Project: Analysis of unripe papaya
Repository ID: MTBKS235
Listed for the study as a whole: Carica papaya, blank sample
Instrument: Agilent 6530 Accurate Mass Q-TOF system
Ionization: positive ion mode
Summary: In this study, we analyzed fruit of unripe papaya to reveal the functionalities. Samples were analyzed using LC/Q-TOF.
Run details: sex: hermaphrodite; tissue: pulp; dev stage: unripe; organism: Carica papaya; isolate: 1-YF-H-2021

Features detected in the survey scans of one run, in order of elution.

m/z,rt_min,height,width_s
406.305,29.84,1.9e3,4
792.564,29.85,3.9e3,6
59.052,29.85,1.4e3,8
397.287,29.85,1.3e3,4
168.049,29.86,1.8e3,29
215.161,29.86,1.5e3,5
396.785,29.87,2.2e3,6
215.164,29.87,1.3e3,2
172.097,29.89,1.4e3,19
304.298,29.91,1.5e3,9
223.987,29.91,1.3e3,8
383.286,29.94,3.4e3,5
168.048,29.94,1.8e3,5
149.022,29.94,1.4e3,5
437.370,29.96,1.8e3,6
125.986,29.96,1.7e3,34
383.786,29.96,1.4e3,3
293.209,30.00,3.2e3,6
107.070,30.00,1.4e3,18
164.077,30.00,1.3e3,6
304.302,30.00,1.3e3,1
168.047,30.01,1.7e3,3
117.092,30.02,1.3e3,24
59.056,30.02,1.3e3,10
419.303,30.02,2.1e3,7
304.298,30.03,1.3e3,26
705.515,30.03,3.3e3,7
425.207,30.04,1.3e3,5
355.224,30.05,1.6e3,5
168.050,30.08,1.6e3,21
199.167,30.08,1.5e3,16
229.143,30.11,3.3e3,6
171.146,30.12,1.6e3,1
386.194,30.14,1.4e3,5
118.086,30.16,1.4e3,3
419.309,30.17,1.3e3,3
59.052,30.21,1.3e3,9
293.208,30.21,1.5e3,6
356.349,30.23,2.0e3,11
172.096,30.25,1.6e3,12
118.086,30.26,1.4e3,2
267.173,30.27,2.0e3,4
403.359,30.28,2.3e3,6
458.310,30.29,1.4e3,5
270.169,30.29,1.3e3,12
267.170,30.30,2.4e3,6
405.297,30.31,1.3e3,2
168.049,30.33,1.6e3,15
405.299,30.36,1.9e3,3
714.544,30.37,1.4e3,44
296.256,30.41,1.5e3,9
427.314,30.43,1.5e3,12
449.326,30.43,1.4e3,21
268.173,30.48,1.3e3,1
280.234,30.49,3.5e3,5
316.277,30.49,1.3e3,1
172.097,30.50,1.6e3,9
117.091,30.51,1.4e3,7
316.281,30.53,2.0e3,5
485.383,30.58,3.7e3,7
427.309,30.58,1.3e3,8
441.336,30.59,1.4e3,5
419.317,30.61,1.5e3,4
485.379,30.63,2.4e3,2
405.298,30.64,1.4e3,14
130.049,30.64,1.3e3,9
114.091,30.64,1.9e3,47
168.048,30.65,1.3e3,18
141.957,30.68,1.3e3,7
219.175,30.68,1.5e3,5
337.215,30.69,2.4e3,5
784.572,30.70,1.3e3,19
207.169,30.72,1.5e3,14
226.214,30.75,2.7e3,5
279.231,30.77,1.6e3,3
59.056,30.77,1.4e3,15
358.118,30.77,1.8e3,6
379.303,30.78,1.6e3,7
279.227,30.78,1.7e3,7
171.147,30.80,2.2e3,42
428.371,30.81,1.7e3,5
258.241,30.81,1.4e3,21
784.576,30.81,1.3e3,18
372.345,30.83,2.9e3,6
270.169,30.83,1.4e3,10
419.313,30.83,2.2e3,29
353.306,30.85,2.2e3,6
335.277,30.87,3.8e3,7
279.155,30.89,1.3e3,6
264.251,30.94,2.4e3,7
295.226,30.94,1.7e3,6
130.049,30.94,1.5e3,14
261.204,30.97,1.3e3,4
460.324,30.98,3.9e3,5
481.253,30.98,1.8e3,6
465.279,31.00,2.2e3,6
107.070,31.00,1.7e3,13
784.578,31.01,1.4e3,3
270.169,31.01,1.3e3,12
155.069,31.05,1.6e3,6
484.380,31.05,1.3e3,43
457.275,31.06,2.6e3,6
145.120,31.07,1.3e3,3
466.334,31.08,3.9e3,6
493.347,31.08,3.7e3,5
317.196,31.08,2.6e3,6
473.249,31.08,2.0e3,4
455.328,31.09,1.9e3,6
419.315,31.09,2.1e3,2
157.084,31.11,1.4e3,5
405.297,31.12,1.3e3,7
172.098,31.14,1.7e3,4
235.167,31.15,2.7e3,4
278.218,31.15,1.3e3,4
228.195,31.16,2.2e3,56
317.203,31.16,2.0e3,4
326.267,31.17,1.7e3,5
249.185,31.18,2.0e3,6
168.049,31.19,1.3e3,2
410.345,31.21,1.3e3,21
130.049,31.23,1.3e3,9
330.261,31.25,1.7e3,7
759.568,31.26,1.8e3,56
279.158,31.27,1.3e3,6
391.285,31.29,1.3e3,2
449.328,31.29,1.3e3,8
270.171,31.30,1.4e3,13
59.053,31.30,1.3e3,2
172.096,31.31,2.1e3,12
332.330,31.31,1.3e3,2
391.281,31.31,1.6e3,14
261.241,31.33,1.3e3,4
298.269,31.34,1.6e3,5
261.238,31.35,1.4e3,5
151.034,31.36,1.6e3,20
240.129,31.37,1.3e3,3
172.096,31.38,1.9e3,2
261.236,31.39,1.5e3,2
317.205,31.41,2.3e3,6
297.239,31.41,1.4e3,7
326.266,31.44,2.4e3,6
465.280,31.44,1.5e3,6
317.208,31.44,2.7e3,4
359.368,31.44,2.1e3,5
460.324,31.44,3.4e3,13
172.098,31.48,1.7e3,3
130.049,31.48,1.5e3,36
240.130,31.50,1.3e3,16
172.095,31.51,1.6e3,2
261.240,31.53,2.3e3,22
299.182,31.53,1.4e3,1
261.108,31.54,2.5e3,46
440.402,31.56,2.2e3,3
344.275,31.58,1.5e3,12
440.395,31.58,1.7e3,1
59.058,31.59,1.8e3,2
298.270,31.61,2.2e3,6
279.158,31.61,1.7e3,10
277.206,31.63,1.4e3,2
59.056,31.63,1.8e3,42
331.264,31.64,1.5e3,20
228.194,31.64,2.5e3,37
293.173,31.68,2.0e3,5
575.500,31.69,2.0e3,12
313.236,31.70,2.1e3,15
397.379,31.71,1.8e3,33
172.096,31.72,1.9e3,13
284.329,31.73,1.7e3,13
522.244,31.74,1.3e3,5
344.277,31.74,1.9e3,12
461.328,31.77,2.0e3,4
466.283,31.77,1.7e3,7
118.086,31.78,1.3e3,25
425.289,31.78,2.1e3,7
298.270,31.79,1.3e3,5
117.091,31.79,1.3e3,36
481.254,31.80,2.7e3,7
313.234,31.80,1.6e3,8
279.155,31.82,1.7e3,2
172.097,31.83,1.9e3,20
149.023,31.84,1.5e3,31
164.078,31.87,2.0e3,11
290.231,31.88,1.6e3,5
129.055,31.88,1.4e3,6
207.167,31.88,1.5e3,9
260.192,31.90,2.7e3,5
327.378,31.90,1.5e3,3
276.218,31.90,1.3e3,4
185.117,31.90,1.6e3,4
576.502,31.91,1.5e3,20
353.210,31.92,2.7e3,4
284.328,31.96,1.6e3,22
355.071,31.97,2.4e3,5
167.054,31.97,2.7e3,5
149.041,31.97,2.5e3,4
420.151,31.98,3.1e3,6
401.205,31.98,1.7e3,6
381.108,31.98,1.6e3,6
427.066,31.99,1.4e3,5
299.080,32.00,1.9e3,7
281.049,32.00,2.1e3,5
421.152,32.00,1.5e3,5
207.031,32.00,1.4e3,6
365.134,32.00,3.2e3,6
361.184,32.00,1.6e3,8
59.058,32.01,1.8e3,8
297.240,32.01,1.5e3,2
273.184,32.04,1.4e3,6
172.096,32.06,2.3e3,8
344.158,32.07,1.8e3,2
59.055,32.07,1.4e3,6
261.107,32.08,2.2e3,6
149.028,32.08,1.4e3,2
149.025,32.09,2.2e3,2
228.195,32.09,2.5e3,13
297.241,32.10,2.0e3,6
279.226,32.16,1.5e3,10
371.099,32.16,1.3e3,7
383.206,32.18,1.4e3,2
240.129,32.18,1.3e3,3
576.501,32.19,1.6e3,17
392.266,32.19,2.0e3,4
172.097,32.20,2.7e3,14
378.247,32.20,2.0e3,5
368.421,32.20,1.3e3,10
714.542,32.21,1.9e3,24
431.388,32.24,1.9e3,6
107.070,32.25,1.5e3,10
507.364,32.26,1.4e3,7
468.385,32.27,1.5e3,16
452.320,32.30,2.7e3,71
261.109,32.31,2.6e3,16
107.072,32.32,1.3e3,2
270.170,32.34,1.4e3,6
736.528,32.35,1.5e3,27
240.134,32.36,1.4e3,2
205.138,32.36,1.4e3,2
230.242,32.37,2.1e3,5
485.356,32.39,1.7e3,7
343.152,32.39,1.5e3,5
714.541,32.40,1.5e3,10
57.070,32.41,2.3e3,5
172.102,32.41,1.6e3,1
714.532,32.42,1.6e3,3
278.246,32.43,3.9e3,5
226.096,32.43,3.7e3,6
576.502,32.43,1.6e3,56
572.392,32.45,1.3e3,10
424.360,32.46,1.2e3,14
405.298,32.46,1.4e3,3
172.099,32.47,1.9e3,3
463.345,32.47,1.6e3,5
117.092,32.48,1.3e3,13
463.340,32.49,2.0e3,7
575.500,32.50,3.5e3,91
311.208,32.51,1.3e3,2
59.059,32.53,2.3e3,15
679.320,32.54,1.4e3,6
310.200,32.55,4.0e3,8
121.031,32.55,2.7e3,6
424.356,32.58,1.3e3,1
441.326,32.61,2.1e3,4
228.197,32.61,1.9e3,2
207.161,32.61,1.3e3,4
228.200,32.63,2.5e3,2
172.097,32.63,2.1e3,12
405.296,32.64,1.3e3,10
321.167,32.64,2.7e3,4
158.152,32.65,1.3e3,15
321.165,32.66,2.3e3,7
228.196,32.67,2.4e3,21
278.247,32.68,2.5e3,9
193.142,32.69,1.5e3,3
117.094,32.69,1.4e3,2
110.008,32.70,1.2e3,1
117.090,32.73,1.4e3,5
230.246,32.74,1.3e3,16
360.360,32.75,3.9e3,5
297.240,32.75,1.4e3,13
312.360,32.76,1.5e3,13
115.077,32.76,1.3e3,8
244.190,32.77,1.3e3,9
172.100,32.78,1.7e3,4
556.449,32.78,1.5e3,9
158.082,32.79,1.3e3,12
261.109,32.82,3.2e3,73
240.130,32.82,1.3e3,7
207.161,32.82,1.3e3,3
270.169,32.84,1.4e3,10
776.567,32.84,1.3e3,7
118.086,32.85,1.3e3,17
324.287,32.88,3.3e3,5
722.841,32.88,1.6e3,4
280.161,32.89,2.6e3,19
337.215,32.90,3.5e3,5
722.337,32.90,2.1e3,5
432.309,32.90,2.0e3,4
459.322,32.90,1.5e3,7
533.347,32.93,1.9e3,7
492.323,32.93,2.2e3,7
506.337,32.94,2.3e3,7
103.955,32.94,1.3e3,11
270.169,32.95,1.3e3,2
732.542,32.95,1.4e3,7
475.295,32.96,2.0e3,6
270.172,32.99,1.3e3,6
59.057,33.02,1.7e3,23
270.168,33.02,1.4e3,6
228.226,33.04,1.6e3,4
228.194,33.05,2.4e3,4
366.300,33.05,2.3e3,5
240.130,33.05,1.3e3,10
130.050,33.06,1.9e3,30
112.086,33.06,1.3e3,24
270.171,33.07,1.5e3,11
688.515,33.07,2.2e3,8
172.097,33.07,2.2e3,24
452.318,33.08,2.4e3,2
171.147,33.10,2.5e3,94
205.138,33.10,1.3e3,4
172.131,33.12,2.7e3,3
59.059,33.14,1.6e3,3
172.131,33.15,2.8e3,6
507.484,33.16,3.1e3,5
392.181,33.18,1.5e3,4
280.165,33.18,1.3e3,1
765.355,33.19,2.1e3,6
172.095,33.20,2.1e3,5
644.491,33.22,3.1e3,6
130.051,33.27,1.4e3,6
405.298,33.27,1.4e3,7
230.245,33.27,1.4e3,14
313.364,33.28,1.6e3,17
130.052,33.29,1.4e3,2
280.160,33.31,1.4e3,4
600.465,33.34,3.7e3,7
468.434,33.34,3.0e3,5
368.422,33.38,1.9e3,38
275.256,33.39,1.5e3,13
118.086,33.39,1.4e3,7
280.162,33.40,1.5e3,14
270.168,33.40,1.3e3,5
244.190,33.41,1.4e3,15
452.323,33.43,2.0e3,8
400.166,33.44,1.6e3,5
424.358,33.44,1.4e3,7
370.126,33.44,1.4e3,6
270.168,33.47,1.7e3,4
808.375,33.47,1.6e3,5
394.318,33.47,1.4e3,2
255.248,33.48,2.5e3,8
344.313,33.48,1.5e3,7
275.257,33.48,1.4e3,6
808.875,33.49,1.3e3,7
380.333,33.50,1.7e3,11
207.161,33.51,1.3e3,8
193.143,33.53,1.3e3,23
172.096,33.53,2.4e3,23
464.356,33.56,1.9e3,5
151.096,33.56,1.3e3,8
336.311,33.57,3.0e3,11
427.309,33.57,1.3e3,6
450.354,33.57,1.5e3,62
103.955,33.58,1.4e3,42
452.322,33.59,2.0e3,17
418.294,33.59,1.4e3,6
403.232,33.59,1.3e3,12
449.329,33.60,1.4e3,27
112.086,33.61,1.5e3,34
319.284,33.61,1.4e3,2
337.215,33.61,4.1e3,5
275.256,33.63,2.1e3,9
207.159,33.63,1.4e3,4
293.174,33.64,2.9e3,6
270.169,33.64,1.3e3,9
244.189,33.64,1.3e3,13
107.070,33.65,2.6e3,11
163.037,33.66,1.4e3,4
158.082,33.67,1.3e3,9
292.282,33.67,1.3e3,6
228.196,33.68,2.7e3,44
199.168,33.68,1.3e3,7
240.137,33.68,1.3e3,4
130.050,33.69,2.1e3,44
172.097,33.69,2.3e3,8
469.389,33.69,2.2e3,7
405.298,33.69,1.6e3,23
240.132,33.72,1.5e3,17
405.301,33.73,1.5e3,1
261.108,33.77,2.4e3,4
287.221,33.77,2.2e3,7
427.310,33.77,1.3e3,6
172.099,33.78,2.5e3,2
407.331,33.79,1.3e3,6
228.198,33.79,2.5e3,3
158.083,33.80,1.3e3,4
59.059,33.80,2.6e3,13
172.095,33.80,1.7e3,2
425.363,33.81,3.2e3,7
448.293,33.81,2.6e3,6
